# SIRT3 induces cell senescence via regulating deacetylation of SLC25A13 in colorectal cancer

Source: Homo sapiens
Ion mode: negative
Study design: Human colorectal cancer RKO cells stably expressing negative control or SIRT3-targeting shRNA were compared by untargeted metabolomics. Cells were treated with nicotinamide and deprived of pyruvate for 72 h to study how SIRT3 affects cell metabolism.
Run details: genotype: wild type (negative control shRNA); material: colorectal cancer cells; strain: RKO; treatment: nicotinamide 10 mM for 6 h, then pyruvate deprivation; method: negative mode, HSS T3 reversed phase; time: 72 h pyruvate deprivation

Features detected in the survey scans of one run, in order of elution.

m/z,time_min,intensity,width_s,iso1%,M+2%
122.0229,0.11,1.1e6,9,-,-
134.0453,0.17,1.6e6,16,-,-
496.7869,0.24,1.2e5,25,-,-
309.8644,0.24,1.2e5,24,-,-
239.9023,0.25,7.3e5,36,-,-
195.9044,0.25,6.7e5,36,-,-
554.7166,0.25,3.2e5,15,19,-
180.9173,0.25,2.5e5,30,-,-
499.7778,0.25,1.6e5,19,-,-
370.8373,0.27,5.2e5,23,-,-
222.9121,0.29,2.3e5,32,-,-
404.8444,0.29,1.8e5,26,-,-
132.8660,0.30,9.7e5,5,-,-
258.9147,0.30,6.7e5,28,-,-
123.0069,0.30,5.7e5,43,-,-
420.8394,0.35,1.5e5,28,-,-
299.9178,0.35,1.3e5,24,-,-
312.8584,0.37,2.0e5,22,-,-
355.8480,0.38,3.4e5,20,-,-
260.9149,0.38,1.2e5,18,-,-
121.0276,0.40,1.5e6,5,-,-
96.9582,0.40,7.3e5,36,-,-
484.7877,0.40,3.0e5,28,-,-
338.8575,0.42,1.3e6,23,-,-
211.9129,0.42,1.4e5,23,-,-
486.7848,0.43,1.4e5,20,-,-
148.9170,0.43,1.3e5,25,-,-
228.9033,0.45,1.6e5,23,-,-
357.8434,0.45,1.4e5,25,-,-
192.9273,0.47,1.7e6,24,-,-
310.8631,0.47,5.7e5,22,-,-
146.9216,0.47,2.9e5,24,-,-
327.8533,0.47,1.9e5,18,-,-
372.8379,0.47,1.3e5,21,-,-
117.0175,0.48,1.7e6,27,-,-
101.0225,0.48,1.7e6,37,-,-
88.0021,0.48,7.3e5,34,-,-
92.9271,0.50,2.8e5,23,-,-
124.8927,0.50,1.6e5,18,-,-
234.7601,0.50,1.6e5,16,-,-
340.8524,0.52,4.6e5,23,-,-
89.9238,0.52,3.8e5,24,-,-
311.8506,0.52,2.2e5,18,-,-
375.8419,0.52,2.2e5,18,-,-
342.8525,0.52,1.7e5,19,-,-
230.7649,0.52,1.4e5,16,-,-
194.9227,0.55,6.8e5,23,-,-
309.8550,0.55,6.4e5,17,-,-
159.8851,0.55,4.2e5,21,-,-
507.7954,0.55,2.0e5,23,31,-
148.9372,0.55,2.0e5,23,-,-
145.9288,0.55,1.9e5,21,-,-
134.8632,0.56,9.3e5,21,-,-
90.9317,0.56,6.8e5,24,-,-
245.8935,0.56,6.3e5,21,-,-
209.9174,0.56,3.1e5,22,-,-
232.7625,0.56,2.6e5,16,-,-
236.9284,0.56,2.6e5,20,-,-
161.8830,0.56,2.0e5,22,-,-
326.8443,0.56,1.7e5,13,-,-
500.7825,0.56,1.5e5,20,-,-
274.8577,0.56,1.3e5,12,-,-
320.8627,0.56,1.3e5,22,-,-
243.8979,0.58,1.5e6,21,-,-
226.9076,0.58,3.6e5,20,-,-
455.7849,0.58,2.6e5,17,-,-
163.9396,0.58,1.4e5,22,-,-
348.8578,0.60,4.0e5,18,-,-
91.9193,0.60,1.6e5,23,-,-
208.9337,0.60,1.5e5,23,-,-
511.7902,0.61,1.5e5,15,-,-
233.9455,0.61,1.4e5,12,-,-
134.0454,0.63,1.6e6,23,-,-
121.0276,0.63,1.6e6,20,-,-
131.0331,0.63,7.5e5,15,-,-
466.8324,0.63,2.0e5,4,-,-
325.8940,0.63,1.5e5,4,-,-
209.9475,0.65,1.3e6,4,24,19
338.8876,0.65,7.0e5,4,-,-
421.8347,0.65,6.7e5,7,-,-
450.8374,0.65,6.7e5,4,23,64
490.8174,0.65,4.7e5,4,33,-
162.8372,0.65,3.7e5,5,-,-
323.8967,0.65,3.5e5,4,-,-
322.8984,0.65,2.7e5,6,-,-
187.8718,0.65,2.2e5,13,-,-
241.9102,0.65,2.0e5,15,-,-
244.8832,0.65,1.9e5,8,-,-
423.8337,0.65,1.9e5,4,-,-
454.8348,0.65,1.9e5,4,-,-
273.9098,0.65,1.7e5,4,-,-
269.9054,0.65,1.6e5,20,-,-
313.8663,0.65,1.5e5,4,-,-
165.9382,0.65,1.4e5,4,-,-
244.9627,0.66,1.5e6,4,-,-
156.9611,0.66,1.4e6,5,17,21
276.9126,0.66,1.3e6,5,-,-
148.9479,0.66,1.3e6,5,16,50
114.9865,0.66,7.6e5,5,-,-
308.9038,0.66,6.9e5,5,-,-
200.9511,0.66,6.1e5,5,-,-
302.9123,0.66,5.4e5,4,-,-
321.9100,0.66,4.1e5,4,-,-
292.8950,0.66,4.0e5,4,-,-
408.8589,0.66,3.8e5,4,-,-
246.9570,0.66,3.3e5,3,-,-
157.8612,0.66,2.9e5,5,-,-
278.9114,0.66,2.4e5,4,-,-
410.8562,0.66,2.3e5,4,-,-
120.9529,0.66,2.3e5,4,-,-
295.8794,0.66,2.0e5,4,-,-
230.9075,0.66,1.7e5,4,-,-
147.9720,0.66,1.6e5,4,-,-
102.9868,0.68,1.1e6,5,-,-
532.8664,0.68,4.1e5,6,-,-
303.9111,0.68,3.7e5,7,-,-
340.9448,0.70,1.5e6,4,-,-
258.9147,0.70,1.5e6,5,-,-
508.8687,0.70,9.5e5,3,-,-
243.9548,0.70,7.4e5,3,-,-
146.9641,0.70,5.2e5,3,-,-
129.9739,0.71,1.8e6,6,-,-
156.9736,0.71,1.4e6,4,-,-
401.9237,0.71,9.4e5,4,-,-
290.9335,0.71,9.1e5,3,-,-
469.9117,0.71,8.5e5,4,-,-
598.8506,0.71,8.4e5,3,-,-
378.9132,0.71,8.3e5,4,-,-
224.9614,0.71,7.5e5,4,-,-
500.9115,0.71,7.1e5,4,-,-
514.8874,0.71,6.4e5,4,-,-
582.8746,0.71,6.0e5,4,-,-
380.9020,0.71,6.0e5,4,-,-
734.8250,0.71,4.1e5,3,-,-
507.8735,0.71,3.8e5,6,-,-
392.8936,0.71,3.3e5,4,-,-
713.8721,0.72,1.8e6,4,-,-
747.8662,0.72,1.4e6,4,-,-
838.8493,0.72,1.1e6,3,36,-
645.8851,0.72,8.8e5,4,-,-
925.8204,0.72,8.5e5,4,-,-
906.8375,0.72,8.2e5,3,-,-
650.8616,0.72,7.8e5,4,-,-
782.3616,0.72,7.3e5,4,-,-
718.8494,0.72,6.9e5,4,43,-
358.9207,0.72,6.7e5,3,-,-
578.8669,0.72,5.9e5,4,-,-
1027.8016,0.72,5.5e5,4,-,-
952.3297,0.72,4.4e5,4,-,-
974.8245,0.72,4.3e5,4,-,-
802.8128,0.72,4.0e5,3,-,-
1042.8106,0.72,3.6e5,3,-,-
854.8250,0.72,3.6e5,3,-,-
84.9888,0.72,3.3e5,4,-,-
142.9943,0.72,3.0e5,4,-,-
917.8339,0.74,1.5e6,4,-,-
883.8401,0.74,1.4e6,4,29,-
849.8469,0.74,1.3e6,4,-,-
679.8785,0.74,1.2e6,4,-,-
789.8460,0.74,1.2e6,4,61,-
951.8275,0.74,1.2e6,4,-,-
891.8275,0.74,1.1e6,4,-,-
823.8401,0.74,9.8e5,4,31,-
687.8656,0.74,8.7e5,4,-,-
755.8527,0.74,8.6e5,4,50,-
1047.7916,0.74,7.6e5,4,-,-
884.3420,0.74,7.2e5,4,55,-
810.8325,0.74,6.8e5,4,-,-
899.8152,0.74,6.0e5,4,-,-
933.8075,0.74,5.7e5,4,-,-
748.3668,0.74,5.5e5,4,-,-
775.3401,0.74,5.4e5,4,-,-
763.8407,0.74,5.2e5,4,-,-
729.8464,0.74,4.5e5,4,-,-
790.3483,0.74,4.5e5,4,-,-
688.9949,0.74,4.4e5,4,-,-
993.8070,0.74,4.3e5,4,-,-
858.3359,0.74,4.2e5,4,164,-
986.3216,0.74,3.5e5,4,-,-
850.8103,0.74,3.4e5,4,-,-
485.0330,0.74,2.3e5,4,-,-
382.9180,0.75,1.8e6,4,-,-
835.3395,0.75,1.7e6,4,51,-
895.3394,0.75,1.6e6,4,-,-
903.3271,0.75,1.6e6,4,-,-
699.3654,0.75,1.6e6,4,-,-
96.8354,0.75,1.4e6,3,-,-
654.8672,0.75,1.2e6,4,-,-
997.8218,0.75,1.1e6,4,-,-
794.8609,0.75,1.1e6,4,-,-
827.8533,0.75,8.7e5,4,-,-
985.8206,0.75,7.8e5,4,-,-
1024.8050,0.75,7.2e5,3,-,-
994.8089,0.75,5.8e5,4,-,-
448.8891,0.75,5.6e5,4,-,-
695.8540,0.75,5.6e5,4,-,-
707.3543,0.75,5.5e5,4,-,-
782.8245,0.75,5.1e5,4,-,-
631.8778,0.75,4.9e5,4,-,-
416.8817,0.75,4.8e5,4,-,-
